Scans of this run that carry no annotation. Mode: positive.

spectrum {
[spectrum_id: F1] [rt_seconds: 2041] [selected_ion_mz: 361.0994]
m/e,Int.
147.0036,5
165.0670,3
279.1577,5
305.0624,100
306.0798,6
331.1913,3
}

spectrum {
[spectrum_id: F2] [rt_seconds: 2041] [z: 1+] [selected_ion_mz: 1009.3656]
m/e,Int.
317.0554,4
465.0482,7
479.0807,10
480.0847,11
481.0793,82
499.0898,9
645.1023,3
733.2067,3
896.2354,7
897.2328,100
}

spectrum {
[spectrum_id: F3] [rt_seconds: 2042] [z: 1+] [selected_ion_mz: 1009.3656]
m/e,Int.
896.4993,4
897.2523,17
952.5013,15
953.3320,100
}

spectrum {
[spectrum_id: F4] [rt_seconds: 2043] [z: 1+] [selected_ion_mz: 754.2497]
m/e,Int.
184.0724,47
644.7823,18
655.4906,78
694.8107,37
695.6444,51
698.2494,15
722.3209,13
735.5856,100
736.4673,20
745.0684,17
}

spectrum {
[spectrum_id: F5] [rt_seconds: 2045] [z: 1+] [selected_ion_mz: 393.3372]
m/e,Int.
133.0324,13
208.9557,15
217.1926,13
243.2186,25
267.1527,17
281.1544,12
307.8687,21
337.0494,100
375.3115,41
376.1876,23
}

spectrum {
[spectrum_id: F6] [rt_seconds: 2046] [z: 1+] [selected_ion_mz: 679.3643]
m/e,Int.
263.0791,13
323.2105,12
365.9030,9
469.3382,11
535.2087,9
546.4072,17
594.2943,8
652.8660,9
661.4619,100
662.5591,32
}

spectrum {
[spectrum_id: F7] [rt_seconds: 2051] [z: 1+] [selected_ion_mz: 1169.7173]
m/e,Int.
852.4956,86
888.6764,34
1069.4554,70
1090.1166,37
1131.7433,63
1133.9985,88
1145.6315,34
1152.0475,100
1152.6980,53
1160.5646,64
}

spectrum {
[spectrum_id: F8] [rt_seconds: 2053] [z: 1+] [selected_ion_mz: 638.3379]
m/e,Int.
439.3238,3
469.0967,3
509.3448,3
549.2919,3
554.2302,3
581.2975,6
582.3682,8
583.2617,100
621.4387,18
622.4044,16
}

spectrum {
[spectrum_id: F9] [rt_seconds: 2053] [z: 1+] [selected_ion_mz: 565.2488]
m/e,Int.
215.0734,3
271.1412,10
279.1066,5
335.1464,14
424.4487,9
453.1642,6
509.1651,100
546.3514,4
547.4056,31
548.3945,3
}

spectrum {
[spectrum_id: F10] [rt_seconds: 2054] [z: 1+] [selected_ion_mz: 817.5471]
m/e,Int.
163.1121,16
184.0733,100
185.0772,8
214.9515,5
219.1742,97
457.2326,10
481.2299,11
507.2501,7
570.9626,6
687.0756,5
}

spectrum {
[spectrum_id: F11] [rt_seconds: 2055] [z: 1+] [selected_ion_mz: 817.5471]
m/e,Int.
457.2946,9
479.2560,9
481.2960,15
507.3463,8
576.2729,81
631.4598,12
632.3799,100
688.2955,28
758.5385,12
799.5725,37
}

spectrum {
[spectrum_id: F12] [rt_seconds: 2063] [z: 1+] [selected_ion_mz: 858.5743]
m/e,Int.
183.9827,83
503.2647,28
504.1954,17
673.6626,44
755.4423,18
771.2225,34
796.6462,17
840.4644,55
841.6178,36
858.5825,100
}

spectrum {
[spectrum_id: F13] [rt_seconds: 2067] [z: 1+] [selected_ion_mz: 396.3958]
m/e,Int.
95.0852,4
109.1016,4
141.0695,5
147.0209,6
159.0804,12
175.0153,6
205.0404,4
223.0515,100
239.0460,4
241.0625,33
}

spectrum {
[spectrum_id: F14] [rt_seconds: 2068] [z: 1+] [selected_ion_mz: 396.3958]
m/e,Int.
175.0728,8
223.1302,100
308.2214,10
321.3220,8
323.3778,14
335.7414,8
337.1518,11
361.2824,8
378.2973,30
394.1816,8
}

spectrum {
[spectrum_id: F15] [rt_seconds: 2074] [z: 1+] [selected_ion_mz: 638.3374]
m/e,Int.
100.0095,6
198.9922,6
318.1369,7
393.0870,9
526.1818,23
532.5919,8
535.1462,6
556.8494,6
581.2370,12
582.2470,100
}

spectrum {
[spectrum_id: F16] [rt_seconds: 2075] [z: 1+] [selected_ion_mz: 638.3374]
m/e,Int.
311.2176,2
576.6948,2
578.3959,3
581.4436,24
582.3521,100
583.4077,3
602.1921,3
620.3636,8
621.4063,91
}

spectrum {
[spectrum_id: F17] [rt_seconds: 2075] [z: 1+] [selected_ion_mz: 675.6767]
m/e,Int.
184.1958,30
338.3985,55
535.8921,33
561.4150,35
587.6481,33
617.3312,36
619.2992,41
639.4607,25
657.3312,100
658.2808,41
}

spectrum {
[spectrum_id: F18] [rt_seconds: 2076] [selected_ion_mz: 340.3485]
m/e,Int.
228.1862,2
242.2589,2
256.3079,3
270.2796,2
284.3019,3
303.3320,3
305.3109,46
322.2989,6
323.3335,100
}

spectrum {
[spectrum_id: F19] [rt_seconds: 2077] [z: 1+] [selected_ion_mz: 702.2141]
m/e,Int.
133.0860,8
179.1081,10
184.0731,100
185.0751,10
219.1742,99
220.0960,29
260.1653,15
306.1075,28
418.4363,7
521.2911,12
}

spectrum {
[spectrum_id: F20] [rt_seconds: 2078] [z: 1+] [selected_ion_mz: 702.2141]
m/e,Int.
184.0834,54
347.2900,31
582.3704,32
616.6928,47
627.2950,41
669.5446,38
674.1233,38
675.5961,44
683.7383,100
684.8693,47
}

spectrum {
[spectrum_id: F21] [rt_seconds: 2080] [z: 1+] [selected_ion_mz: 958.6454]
m/e,Int.
621.4264,100
796.6619,20
812.6721,22
857.8241,19
871.6133,25
873.5046,42
899.2574,26
940.3932,33
943.7949,34
949.2419,26
}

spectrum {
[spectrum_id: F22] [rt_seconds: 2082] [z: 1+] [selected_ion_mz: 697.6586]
m/e,Int.
512.3486,12
518.6019,23
536.5757,25
599.6098,100
637.4246,15
639.5829,13
641.2812,14
661.5593,12
679.3624,26
680.4995,31
}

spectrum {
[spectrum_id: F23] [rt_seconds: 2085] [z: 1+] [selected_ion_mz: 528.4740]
m/e,Int.
371.1856,16
443.2864,17
468.4360,38
470.4497,31
486.2751,16
492.4008,16
493.5372,17
500.4155,19
510.3621,57
511.4496,100
}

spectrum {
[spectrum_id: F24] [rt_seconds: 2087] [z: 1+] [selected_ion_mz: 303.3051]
m/e,Int.
108.9750,21
121.1434,18
135.1093,31
177.1743,24
207.2452,31
233.2003,18
246.0616,19
285.2548,78
286.1120,24
303.3094,100
}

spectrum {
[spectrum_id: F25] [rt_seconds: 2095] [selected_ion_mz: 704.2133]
m/e,Int.
184.0006,100
504.4603,9
601.9587,4
620.4976,6
644.6246,5
646.0203,6
683.6187,5
685.6172,70
686.5567,9
694.9777,7
}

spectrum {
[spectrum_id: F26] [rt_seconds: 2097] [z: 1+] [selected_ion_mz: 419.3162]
m/e,Int.
71.0898,5
113.1088,7
127.0885,51
141.1152,14
148.9928,4
261.1119,19
275.0682,100
289.0722,17
293.1560,19
307.1905,3
}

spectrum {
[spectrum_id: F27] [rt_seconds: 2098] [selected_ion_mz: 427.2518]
m/e,Int.
111.0700,5
128.9796,13
178.9527,39
247.0392,57
261.0318,62
269.1741,100
287.1862,25
329.0832,74
367.1699,5
409.3963,8
}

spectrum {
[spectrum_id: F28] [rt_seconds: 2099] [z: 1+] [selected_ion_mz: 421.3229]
m/e,Int.
127.0849,12
128.1119,23
155.0005,11
276.2280,14
277.2224,25
291.0945,23
295.1545,15
357.7180,10
361.1501,30
403.3070,100
}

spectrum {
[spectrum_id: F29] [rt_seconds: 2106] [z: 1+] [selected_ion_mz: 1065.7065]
m/e,Int.
714.6189,39
977.7289,64
1005.4847,44
1033.5238,48
1035.4648,47
1042.6443,38
1047.5516,100
1056.2777,57
1057.1360,43
1062.7477,39
}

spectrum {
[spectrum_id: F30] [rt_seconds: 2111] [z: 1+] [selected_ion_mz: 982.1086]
m/e,Int.
601.2509,39
878.3210,20
894.8866,26
896.6105,24
897.4169,20
922.4448,18
924.0590,15
951.5315,14
963.8312,79
964.9935,100
}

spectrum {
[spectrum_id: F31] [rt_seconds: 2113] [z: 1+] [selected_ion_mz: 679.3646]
m/e,Int.
184.1446,18
373.3155,11
388.1729,50
441.7223,13
562.2841,10
619.0205,24
620.0056,10
649.4839,12
661.4631,62
662.5481,100
}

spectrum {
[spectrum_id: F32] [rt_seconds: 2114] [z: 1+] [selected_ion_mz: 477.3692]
m/e,Int.
315.2621,14
417.1427,41
419.2978,20
433.2084,17
436.2550,11
442.2965,11
459.2213,100
460.3235,43
468.8160,20
470.8688,15
}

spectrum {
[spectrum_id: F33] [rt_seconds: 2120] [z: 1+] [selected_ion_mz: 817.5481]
m/e,Int.
457.1860,21
459.2336,17
461.2958,17
463.1633,22
479.2996,35
481.3799,54
758.5538,21
783.6644,16
799.4905,100
800.5658,19
}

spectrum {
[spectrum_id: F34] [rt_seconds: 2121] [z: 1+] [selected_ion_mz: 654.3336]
m/e,Int.
104.1071,11
301.1565,9
302.1584,10
353.1850,8
354.1929,9
447.1700,24
448.1722,34
567.3349,8
595.3715,15
654.3391,100
}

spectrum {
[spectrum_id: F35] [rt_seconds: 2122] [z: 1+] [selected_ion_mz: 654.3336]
m/e,Int.
285.1984,57
447.6717,80
448.4263,54
465.2328,79
531.2224,57
598.2057,68
599.1226,58
624.5397,77
638.3425,56
639.3513,100
}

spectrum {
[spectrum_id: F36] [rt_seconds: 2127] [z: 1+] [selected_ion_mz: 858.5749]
m/e,Int.
184.0434,100
576.1917,23
593.1954,18
673.7106,83
675.6132,27
771.5869,64
798.6780,42
799.5419,51
840.7338,42
841.6204,38
}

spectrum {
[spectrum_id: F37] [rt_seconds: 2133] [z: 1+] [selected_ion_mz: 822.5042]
m/e,Int.
386.1221,31
604.3005,100
605.1398,4
763.4393,5
822.5157,63
}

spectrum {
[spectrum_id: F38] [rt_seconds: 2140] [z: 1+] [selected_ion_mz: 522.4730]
m/e,Int.
104.1071,33
108.0445,4
124.9999,3
184.0731,100
264.2673,3
265.2723,5
266.2762,3
339.2884,3
385.3038,2
427.9771,3
}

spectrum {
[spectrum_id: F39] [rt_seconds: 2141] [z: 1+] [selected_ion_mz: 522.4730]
m/e,Int.
183.9748,5
504.4959,19
505.4318,100
}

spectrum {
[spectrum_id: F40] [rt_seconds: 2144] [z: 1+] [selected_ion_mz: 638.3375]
m/e,Int.
283.0141,4
526.1480,6
549.3691,3
553.0399,4
581.3746,18
582.2706,100
620.0996,10
621.2594,42
630.0124,3
633.1568,3
}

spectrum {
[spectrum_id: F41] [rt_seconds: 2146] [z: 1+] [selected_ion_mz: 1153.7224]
m/e,Int.
512.3236,46
871.5598,90
943.8231,56
973.5770,41
1093.7159,100
1094.6581,34
1115.6603,64
1126.4575,86
1135.6411,33
1147.4342,57
}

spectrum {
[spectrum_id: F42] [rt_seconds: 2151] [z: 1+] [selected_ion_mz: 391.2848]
m/e,Int.
71.0823,6
113.0786,28
148.9628,75
166.9715,16
261.0501,24
279.0906,100
373.3566,3
}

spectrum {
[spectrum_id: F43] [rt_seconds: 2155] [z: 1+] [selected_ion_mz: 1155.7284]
m/e,Int.
848.7010,9
1053.6028,11
1070.7620,9
1095.6932,17
1099.4824,100
1110.3433,8
1111.2882,10
1119.3037,8
1124.4689,15
1137.8181,9
}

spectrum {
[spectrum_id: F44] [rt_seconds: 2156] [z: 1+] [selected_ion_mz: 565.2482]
m/e,Int.
363.1932,3
371.0780,4
424.4553,4
453.1762,5
509.1918,100
510.0046,3
535.3047,10
546.5820,3
547.4088,19
548.3749,6
}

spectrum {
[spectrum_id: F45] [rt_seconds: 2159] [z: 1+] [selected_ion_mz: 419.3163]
m/e,Int.
71.0890,4
113.1429,4
127.0661,38
141.1476,8
149.0643,7
261.0512,18
275.0722,100
289.1710,23
293.0847,15
307.1882,3
}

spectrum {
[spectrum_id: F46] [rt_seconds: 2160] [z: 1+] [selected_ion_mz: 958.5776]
m/e,Int.
604.8973,34
612.3900,44
796.4479,30
873.5138,100
898.6132,42
900.2952,34
901.5312,48
926.8682,42
939.8540,84
940.5992,87
}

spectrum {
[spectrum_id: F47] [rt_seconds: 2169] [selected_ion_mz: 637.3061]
m/e,Int.
525.2474,3
581.2345,100
582.2252,3
607.4690,2
619.4283,6
628.2565,3
}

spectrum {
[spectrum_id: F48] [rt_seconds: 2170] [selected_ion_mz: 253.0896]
m/e,Int.
169.0898,8
174.9789,18
177.0157,13
193.0452,42
195.0124,82
197.1371,12
207.2360,13
211.0168,97
217.2168,20
235.2388,100
}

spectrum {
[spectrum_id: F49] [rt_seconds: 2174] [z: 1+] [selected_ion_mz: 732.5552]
m/e,Int.
183.9810,100
547.4528,10
549.5082,20
672.3756,8
673.5781,90
696.4008,7
702.2786,8
713.9926,16
714.6945,22
723.4519,8
}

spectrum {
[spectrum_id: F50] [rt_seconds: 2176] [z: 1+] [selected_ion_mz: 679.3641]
m/e,Int.
95.1155,5
129.9570,5
133.0866,7
184.0730,100
185.0770,11
343.0635,5
394.7049,5
434.3901,5
495.1596,5
531.1827,5
}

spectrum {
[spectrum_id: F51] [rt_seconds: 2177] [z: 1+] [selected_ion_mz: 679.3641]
m/e,Int.
507.3421,30
561.3332,34
618.6530,29
619.5436,35
643.6803,33
656.7657,32
660.7861,50
661.4624,66
662.6025,100
665.0609,25
}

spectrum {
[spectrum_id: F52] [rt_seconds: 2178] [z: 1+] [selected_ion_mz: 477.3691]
m/e,Int.
207.1414,13
225.1026,15
365.3607,12
391.7285,14
417.2727,75
419.1764,21
435.0771,15
458.9240,54
459.5378,100
460.2945,85
}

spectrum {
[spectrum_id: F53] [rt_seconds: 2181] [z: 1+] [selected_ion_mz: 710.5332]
m/e,Int.
183.9946,100
475.3625,3
519.4182,3
574.8954,5
586.6494,6
612.6991,3
616.1168,3
651.2889,3
652.2769,5
692.3591,16
}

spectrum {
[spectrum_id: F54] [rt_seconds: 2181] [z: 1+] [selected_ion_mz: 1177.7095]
m/e,Int.
724.5680,3
884.6066,14
885.6102,41
886.6113,100
1133.7209,9
1159.7042,2
1177.7075,6
}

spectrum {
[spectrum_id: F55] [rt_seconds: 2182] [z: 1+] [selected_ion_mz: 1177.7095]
m/e,Int.
884.6873,14
885.6113,42
886.6089,100
1133.9626,3
1159.6896,10
}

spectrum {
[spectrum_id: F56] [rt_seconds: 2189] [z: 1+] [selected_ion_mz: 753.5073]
m/e,Int.
184.1050,10
599.6766,18
655.5358,16
679.5232,29
697.4417,17
709.3438,8
717.4618,9
735.5223,100
736.3097,11
753.5126,48
}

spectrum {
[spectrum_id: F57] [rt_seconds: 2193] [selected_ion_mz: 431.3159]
m/e,Int.
98.9844,100
208.9532,36
210.9501,18
318.9222,3
320.9196,6
413.0767,2
}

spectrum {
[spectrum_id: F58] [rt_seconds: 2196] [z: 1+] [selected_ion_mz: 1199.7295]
m/e,Int.
843.3911,21
1098.6667,63
1101.5791,32
1113.3759,23
1139.5793,25
1155.6577,43
1172.1633,22
1180.5952,33
1181.6431,100
1182.5668,41
}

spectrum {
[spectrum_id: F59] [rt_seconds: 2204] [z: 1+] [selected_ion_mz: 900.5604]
m/e,Int.
517.4753,11
715.7825,27
780.7482,14
813.6305,21
815.5723,100
841.0790,27
856.8068,9
864.7635,16
882.7742,38
891.3099,17
}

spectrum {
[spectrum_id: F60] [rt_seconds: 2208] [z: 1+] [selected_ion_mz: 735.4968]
m/e,Int.
184.0182,100
210.9811,20
299.2780,31
317.2102,30
453.3211,42
473.3462,63
475.2017,37
581.5608,28
599.6624,37
717.6118,46
}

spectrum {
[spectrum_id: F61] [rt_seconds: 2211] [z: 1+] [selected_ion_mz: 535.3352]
m/e,Int.
367.1459,11
423.2087,100
479.2707,22
}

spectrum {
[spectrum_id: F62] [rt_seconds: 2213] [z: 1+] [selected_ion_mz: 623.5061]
m/e,Int.
184.1025,19
185.1864,9
337.3427,99
339.2282,100
510.2814,9
511.3123,14
566.2322,13
567.2689,49
578.0492,10
605.3929,19
}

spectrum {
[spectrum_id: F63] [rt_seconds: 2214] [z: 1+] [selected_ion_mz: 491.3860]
m/e,Int.
397.8640,7
415.8474,8
417.2293,11
431.1718,19
446.5385,7
454.8490,9
460.4262,9
473.3812,100
474.0755,22
482.8950,12
}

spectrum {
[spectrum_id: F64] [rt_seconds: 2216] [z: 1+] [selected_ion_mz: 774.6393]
m/e,Int.
184.0191,100
482.4457,2
520.4032,10
589.7327,3
591.5686,3
629.7087,4
715.5228,8
731.5295,2
756.6162,16
757.6445,3
}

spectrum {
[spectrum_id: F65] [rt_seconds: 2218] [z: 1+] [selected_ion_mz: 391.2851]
m/e,Int.
71.0474,7
113.0855,30
148.9365,87
166.9747,16
251.0251,3
261.0120,25
279.0941,100
373.2682,4
}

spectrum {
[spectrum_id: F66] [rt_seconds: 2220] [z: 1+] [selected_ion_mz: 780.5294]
m/e,Int.
124.9994,3
146.9820,12
152.1063,3
184.0732,100
252.1949,3
264.2663,2
512.6165,2
575.5063,4
597.4847,13
721.4770,4
}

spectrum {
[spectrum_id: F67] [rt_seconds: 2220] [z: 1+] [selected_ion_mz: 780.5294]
m/e,Int.
184.0807,18
496.4092,7
597.5437,16
682.6248,8
720.6317,14
721.4967,100
724.4398,6
752.5656,6
762.6082,22
763.4744,5
}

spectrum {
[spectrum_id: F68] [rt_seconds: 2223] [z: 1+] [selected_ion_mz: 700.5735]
m/e,Int.
184.0506,25
502.9756,12
517.4980,11
540.0000,11
640.4703,13
641.5121,61
642.3856,14
654.3784,11
664.4658,17
682.5383,100
}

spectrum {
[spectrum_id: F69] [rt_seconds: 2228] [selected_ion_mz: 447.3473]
m/e,Int.
141.1309,62
289.2328,100
307.3068,24
387.0783,17
388.9602,17
391.2512,31
429.2722,52
430.2918,22
431.1527,17
447.3511,99
}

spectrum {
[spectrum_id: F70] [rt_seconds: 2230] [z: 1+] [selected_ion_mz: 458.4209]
m/e,Int.
174.1057,11
325.2945,100
326.2770,5
440.3685,5
441.3169,3
458.4248,65
}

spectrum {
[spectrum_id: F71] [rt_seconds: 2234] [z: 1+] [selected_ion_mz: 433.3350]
m/e,Int.
98.9843,100
149.0232,42
208.9531,12
210.9499,17
320.9184,2
}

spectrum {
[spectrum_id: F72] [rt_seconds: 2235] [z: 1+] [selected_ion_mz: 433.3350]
m/e,Int.
85.0712,14
127.0636,38
141.0484,36
210.8961,13
275.1198,46
289.1195,40
293.1271,49
307.1165,36
320.8496,100
322.8714,76
}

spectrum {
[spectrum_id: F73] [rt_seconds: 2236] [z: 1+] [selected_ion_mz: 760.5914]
m/e,Int.
183.9728,100
280.9594,2
496.3271,7
504.2445,3
505.0340,4
522.4194,25
575.5726,4
619.6370,4
742.5903,20
743.3794,4
}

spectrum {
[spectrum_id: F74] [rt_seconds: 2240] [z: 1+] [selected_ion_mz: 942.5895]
m/e,Int.
577.6142,42
650.3710,40
724.4340,47
780.7648,65
819.8743,45
841.6653,61
868.2556,51
882.4410,57
899.8334,41
924.5387,100
}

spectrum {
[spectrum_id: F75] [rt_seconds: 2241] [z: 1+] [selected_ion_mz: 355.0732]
m/e,Int.
266.9508,100
268.0298,4
285.0396,4
336.3895,3
337.3177,3
339.0342,7
}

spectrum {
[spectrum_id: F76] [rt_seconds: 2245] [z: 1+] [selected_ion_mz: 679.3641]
m/e,Int.
133.0858,6
137.8294,4
139.9856,3
163.1762,4
184.0731,100
185.0768,22
186.0771,15
246.1565,4
328.1816,4
661.1297,4
}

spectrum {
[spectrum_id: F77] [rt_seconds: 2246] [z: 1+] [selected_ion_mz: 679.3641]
m/e,Int.
184.0547,25
309.2180,19
388.1624,19
575.4760,19
604.5325,20
656.9194,28
661.0743,100
662.0957,33
662.7077,25
670.0034,22
}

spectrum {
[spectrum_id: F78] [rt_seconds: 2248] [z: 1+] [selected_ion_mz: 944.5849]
m/e,Int.
588.2399,9
782.7716,6
824.5219,100
825.5770,8
864.5901,17
884.5157,12
908.7355,6
918.6428,5
926.6167,25
927.5288,10
}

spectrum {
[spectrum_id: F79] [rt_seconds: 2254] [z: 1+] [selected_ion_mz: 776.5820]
m/e,Int.
183.9563,100
718.3856,2
758.6208,38
759.6349,4
}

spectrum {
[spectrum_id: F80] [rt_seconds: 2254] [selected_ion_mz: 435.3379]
m/e,Int.
98.9843,100
100.9884,2
208.9530,9
210.9498,29
212.9469,8
322.9163,4
}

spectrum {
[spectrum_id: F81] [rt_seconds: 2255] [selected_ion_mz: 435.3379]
m/e,Int.
210.8990,9
212.8986,4
276.1182,4
277.1830,6
295.1369,5
320.8708,30
322.9010,100
323.9062,6
324.8742,33
417.3910,11
}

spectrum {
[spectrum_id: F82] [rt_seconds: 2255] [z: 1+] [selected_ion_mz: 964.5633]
m/e,Int.
227.0396,13
245.0501,100
257.0505,20
263.0602,31
271.0665,15
287.0619,23
347.0825,36
364.2699,36
382.2826,25
466.2993,20
}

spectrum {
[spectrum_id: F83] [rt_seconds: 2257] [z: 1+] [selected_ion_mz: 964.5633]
m/e,Int.
427.0623,7
722.6292,14
802.4973,5
820.4783,16
821.3746,5
866.6217,12
867.5280,3
884.5928,100
885.5968,15
946.5054,11
}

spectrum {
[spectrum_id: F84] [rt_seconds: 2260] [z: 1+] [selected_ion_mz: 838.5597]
m/e,Int.
184.1203,35
437.3363,58
653.5767,53
655.6508,55
751.6055,77
758.6204,34
779.6566,100
780.5929,42
782.4696,32
820.4423,82
}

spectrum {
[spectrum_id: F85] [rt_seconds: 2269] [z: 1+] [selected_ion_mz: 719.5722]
m/e,Int.
183.9953,87
185.0262,16
354.1737,17
463.2581,17
661.5500,17
673.4579,16
675.2402,22
687.3707,22
701.5105,100
702.4865,16
}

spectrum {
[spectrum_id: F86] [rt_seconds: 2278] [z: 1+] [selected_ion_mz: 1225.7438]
m/e,Int.
539.1292,41
783.4175,37
901.3513,57
1137.5819,35
1138.5833,31
1140.8318,100
1181.9325,29
1200.6892,29
1205.5953,30
1207.5867,57
}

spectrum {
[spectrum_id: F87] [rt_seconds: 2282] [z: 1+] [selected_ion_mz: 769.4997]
m/e,Int.
184.0925,3
311.3223,2
339.3520,3
413.3413,2
431.2447,99
441.3756,3
459.2374,100
695.6029,2
710.3960,10
751.5045,28
}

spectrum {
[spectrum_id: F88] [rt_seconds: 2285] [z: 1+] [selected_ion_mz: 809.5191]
m/e,Int.
103.1383,4
146.9816,18
184.0731,100
185.0771,16
336.1350,4
591.3184,5
626.5208,10
633.7199,4
668.5141,4
800.5402,4
}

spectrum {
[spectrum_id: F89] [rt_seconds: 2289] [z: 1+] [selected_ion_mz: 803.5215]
m/e,Int.
184.0048,53
311.1787,17
339.2931,77
385.2228,36
461.3066,14
649.6659,14
711.5845,14
743.5341,15
760.3777,26
785.4404,100
}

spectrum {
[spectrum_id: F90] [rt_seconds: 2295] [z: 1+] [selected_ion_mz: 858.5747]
m/e,Int.
184.0070,100
503.1515,35
598.6470,21
673.6224,45
760.4928,19
771.5795,23
798.6770,24
799.5660,21
840.5267,39
841.4883,28
}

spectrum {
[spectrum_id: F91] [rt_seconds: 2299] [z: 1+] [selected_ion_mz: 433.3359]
m/e,Int.
98.9843,60
149.0233,100
167.0339,3
208.9528,9
210.9500,10
}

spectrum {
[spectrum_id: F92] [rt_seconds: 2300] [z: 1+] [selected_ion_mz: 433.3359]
m/e,Int.
85.0612,22
99.0707,11
127.0225,60
141.0405,63
148.9316,7
275.0531,78
289.0674,100
293.1679,28
307.1052,34
320.9399,8
}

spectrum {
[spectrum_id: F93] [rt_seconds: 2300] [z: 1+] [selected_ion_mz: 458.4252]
m/e,Int.
98.0967,3
116.1072,3
156.1384,17
174.1489,100
325.3105,56
440.4099,6
458.4207,93
}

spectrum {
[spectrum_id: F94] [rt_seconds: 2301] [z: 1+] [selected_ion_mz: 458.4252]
m/e,Int.
156.0931,6
174.1001,45
175.1544,2
325.3095,100
326.3089,4
440.4239,11
441.3665,4
}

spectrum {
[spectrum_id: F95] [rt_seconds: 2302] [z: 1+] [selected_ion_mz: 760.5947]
m/e,Int.
184.0126,100
281.1105,3
496.3770,3
504.3213,4
505.1930,5
522.4077,7
575.6798,5
601.5504,7
619.5848,85
742.6147,49
}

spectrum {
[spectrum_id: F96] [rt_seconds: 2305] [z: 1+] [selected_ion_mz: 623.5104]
m/e,Int.
157.0986,12
159.0721,13
185.1852,21
211.1190,17
239.1011,20
271.1723,18
313.2356,100
337.2219,36
367.3189,48
567.3925,30
}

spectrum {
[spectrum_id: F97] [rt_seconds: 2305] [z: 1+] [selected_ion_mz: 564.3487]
m/e,Int.
104.1071,4
219.1743,100
260.1646,31
346.1760,28
}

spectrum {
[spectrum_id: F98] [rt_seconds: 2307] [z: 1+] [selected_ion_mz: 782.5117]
m/e,Int.
146.9818,7
184.0731,28
219.1742,100
260.1645,49
303.1703,23
346.1758,34
577.5205,2
599.5001,7
}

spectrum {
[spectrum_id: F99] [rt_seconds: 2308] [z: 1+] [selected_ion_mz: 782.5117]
m/e,Int.
184.0045,3
219.1395,8
260.1125,38
303.2650,7
346.2444,26
564.3259,100
599.6470,4
641.5463,4
723.5118,41
764.5336,4
}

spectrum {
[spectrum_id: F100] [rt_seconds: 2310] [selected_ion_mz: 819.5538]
m/e,Int.
457.2542,12
459.3089,78
481.2457,100
483.2998,11
507.2567,20
509.3133,13
634.6194,10
721.4443,10
760.6030,17
801.6177,79
}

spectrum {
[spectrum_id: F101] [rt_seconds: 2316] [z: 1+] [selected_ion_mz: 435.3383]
m/e,Int.
98.9842,100
149.0231,6
150.0267,5
165.1026,3
208.9530,6
210.9500,18
212.9463,5
}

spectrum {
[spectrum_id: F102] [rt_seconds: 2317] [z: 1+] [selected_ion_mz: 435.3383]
m/e,Int.
141.0803,11
276.1757,10
277.2106,15
290.1332,13
291.1930,15
320.9901,35
322.9340,100
324.8987,32
417.3511,12
435.3422,58
}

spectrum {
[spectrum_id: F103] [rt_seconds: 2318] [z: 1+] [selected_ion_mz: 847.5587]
m/e,Int.
184.0732,37
205.1592,18
219.1742,100
280.9759,12
298.9904,26
311.2580,14
313.2729,22
549.4905,14
552.3392,9
703.4186,10
}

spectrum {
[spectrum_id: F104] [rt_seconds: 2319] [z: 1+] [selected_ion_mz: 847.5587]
m/e,Int.
298.9363,71
517.2878,37
519.2474,29
537.3563,32
552.4109,45
662.7117,41
703.6510,37
770.5825,96
788.6151,46
829.5426,100
}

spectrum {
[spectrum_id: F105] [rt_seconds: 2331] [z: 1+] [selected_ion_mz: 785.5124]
m/e,Int.
293.1917,21
339.3145,29
429.1748,21
457.2368,29
475.2957,100
503.3484,19
529.2744,16
649.6364,28
726.5591,20
767.4965,45
}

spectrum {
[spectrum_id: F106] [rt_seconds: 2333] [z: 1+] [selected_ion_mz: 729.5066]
m/e,Int.
155.0101,20
184.0730,100
185.0767,11
311.2571,12
337.2759,8
339.2896,18
511.2662,35
512.2723,12
687.3899,10
714.4044,8
}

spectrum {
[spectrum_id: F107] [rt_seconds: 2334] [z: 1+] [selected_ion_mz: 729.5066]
m/e,Int.
349.1573,26
511.3476,44
625.4440,34
631.4779,29
669.5848,47
673.1458,24
687.4891,100
693.4301,24
711.6338,90
714.3922,31
}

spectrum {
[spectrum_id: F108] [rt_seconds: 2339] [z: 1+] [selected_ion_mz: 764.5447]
m/e,Int.
183.9662,39
339.3995,12
401.2746,14
579.6823,21
581.3353,12
623.5446,100
666.5237,52
705.4788,23
746.5778,79
747.3451,25
}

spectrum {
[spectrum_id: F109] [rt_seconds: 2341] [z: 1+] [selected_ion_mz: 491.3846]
m/e,Int.
354.2356,34
357.1127,34
391.7942,32
431.3289,58
433.3178,35
435.3310,62
445.4216,64
446.3054,100
455.4261,75
473.3992,86
}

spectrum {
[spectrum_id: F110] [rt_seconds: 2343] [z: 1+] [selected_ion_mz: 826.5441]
m/e,Int.
184.0288,33
606.5985,25
619.7474,21
620.4202,20
641.5824,32
646.6187,35
685.6508,21
766.4119,24
767.5952,100
808.5021,73
}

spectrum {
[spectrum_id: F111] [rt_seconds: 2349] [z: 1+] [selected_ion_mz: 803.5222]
m/e,Int.
129.0551,2
155.0109,2
184.0731,100
185.0768,11
269.2274,3
293.2274,7
311.2364,13
339.2891,40
385.2732,9
803.5156,10
}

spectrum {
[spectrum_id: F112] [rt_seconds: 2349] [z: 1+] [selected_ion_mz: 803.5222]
m/e,Int.
184.0291,18
293.2555,9
311.2546,16
339.2531,71
385.3373,35
475.3353,7
649.6104,9
729.5752,6
745.1998,7
785.6515,100
}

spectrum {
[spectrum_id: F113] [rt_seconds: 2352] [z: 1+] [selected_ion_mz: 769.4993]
m/e,Int.
176.9922,9
184.0733,34
311.2582,31
339.2893,32
413.2068,28
431.2171,100
441.2382,27
459.2484,92
751.4887,10
769.4988,54
}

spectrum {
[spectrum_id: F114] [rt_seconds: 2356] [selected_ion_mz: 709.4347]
m/e,Int.
133.0869,5
146.9817,7
184.0731,100
185.0769,11
186.0764,5
262.2533,6
264.2723,6
526.4585,25
650.4523,23
709.4401,6
}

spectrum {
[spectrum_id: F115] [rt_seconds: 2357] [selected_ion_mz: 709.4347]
m/e,Int.
482.3987,100
569.2651,8
585.4056,16
611.7323,22
636.0851,10
650.5690,34
651.4027,11
690.5446,17
691.4220,35
692.2976,18
}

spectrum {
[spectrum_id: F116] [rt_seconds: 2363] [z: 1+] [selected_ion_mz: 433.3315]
m/e,Int.
127.0309,51
141.0668,64
149.0294,11
275.1212,100
288.3598,10
289.1679,94
293.1725,26
307.1693,32
320.8546,20
322.9530,12
}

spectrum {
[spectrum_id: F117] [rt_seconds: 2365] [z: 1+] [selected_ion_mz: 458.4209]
m/e,Int.
156.1254,5
174.0941,42
325.2983,100
326.2490,9
441.4167,3
}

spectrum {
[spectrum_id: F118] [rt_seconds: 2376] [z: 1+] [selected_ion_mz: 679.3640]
m/e,Int.
325.1995,94
356.1230,48
367.2570,50
455.2256,35
533.5516,33
599.4489,78
649.8734,100
656.0156,73
660.5825,78
662.3888,64
}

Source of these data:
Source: Homo sapiens
Acquired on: LTQ Orbitrap Velos
Study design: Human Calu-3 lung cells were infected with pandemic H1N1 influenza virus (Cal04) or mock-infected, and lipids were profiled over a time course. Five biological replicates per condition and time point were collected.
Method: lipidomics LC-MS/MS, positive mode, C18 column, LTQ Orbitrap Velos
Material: cultured lung cells, lipid extract
Extract: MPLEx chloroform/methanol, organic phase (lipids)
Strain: Calu-3
Treatment: mock infection
Time: 36 h
Project: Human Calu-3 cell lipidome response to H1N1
